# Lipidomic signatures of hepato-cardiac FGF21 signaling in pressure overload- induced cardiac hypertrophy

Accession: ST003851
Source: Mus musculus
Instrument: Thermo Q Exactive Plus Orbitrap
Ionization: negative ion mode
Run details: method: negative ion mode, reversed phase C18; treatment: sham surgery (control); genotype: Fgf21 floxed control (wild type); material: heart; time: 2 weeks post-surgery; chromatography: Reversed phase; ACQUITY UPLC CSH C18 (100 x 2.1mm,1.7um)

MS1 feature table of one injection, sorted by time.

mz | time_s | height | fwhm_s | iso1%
212.9972 | 108 | 8.7e4 | 4 | -
431.0160 | 108 | 7.9e4 | 13 | -
173.0020 | 108 | 7.8e4 | 19 | -
622.3134 | 108 | 7.3e4 | 6 | -
508.3310 | 108 | 1.9e5 | 8 | 45
214.9931 | 108 | 9.8e4 | 37 | -
387.0268 | 108 | 9.5e4 | 25 | -
269.0056 | 108 | 8.1e4 | 25 | -
483.0087 | 108 | 8.0e4 | 8 | -
183.0064 | 108 | 7.4e4 | 7 | -
429.0369 | 108 | 6.5e4 | 24 | -
344.9984 | 108 | 6.5e4 | 28 | -
283.2645 | 109 | 1.5e5 | 8 | -
209.0036 | 109 | 1.4e5 | 37 | -
392.8383 | 109 | 1.2e5 | 10 | -
298.8657 | 109 | 8.1e4 | 14 | -
227.0126 | 109 | 7.4e4 | 7 | -
152.9956 | 110 | 1.2e5 | 10 | -
158.9770 | 110 | 1.2e5 | 2 | -
652.3836 | 110 | 1.2e5 | 12 | 34
447.0278 | 110 | 8.8e4 | 26 | -
186.9978 | 110 | 8.6e4 | 26 | -
255.0061 | 110 | 7.6e4 | 24 | -
240.9903 | 110 | 8.6e4 | 28 | -
230.9881 | 110 | 8.1e4 | 8 | -
276.9916 | 110 | 7.5e4 | 26 | -
450.2997 | 110 | 7.0e4 | 8 | -
615.0457 | 110 | 6.6e4 | 8 | -
719.2940 | 110 | 6.4e4 | 8 | -
1003.6745 | 111 | 1.3e5 | 6 | 57
245.0041 | 111 | 9.6e4 | 11 | -
367.0041 | 111 | 8.1e4 | 26 | -
579.0281 | 111 | 7.1e4 | 26 | -
595.3821 | 111 | 6.9e4 | 10 | -
313.8631 | 111 | 6.5e4 | 11 | -
305.0033 | 111 | 6.5e4 | 45 | -
487.0207 | 112 | 8.0e4 | 28 | -
403.0215 | 112 | 7.4e4 | 26 | -
533.0426 | 112 | 6.8e4 | 26 | -
456.1616 | 112 | 3.9e5 | 7 | 28
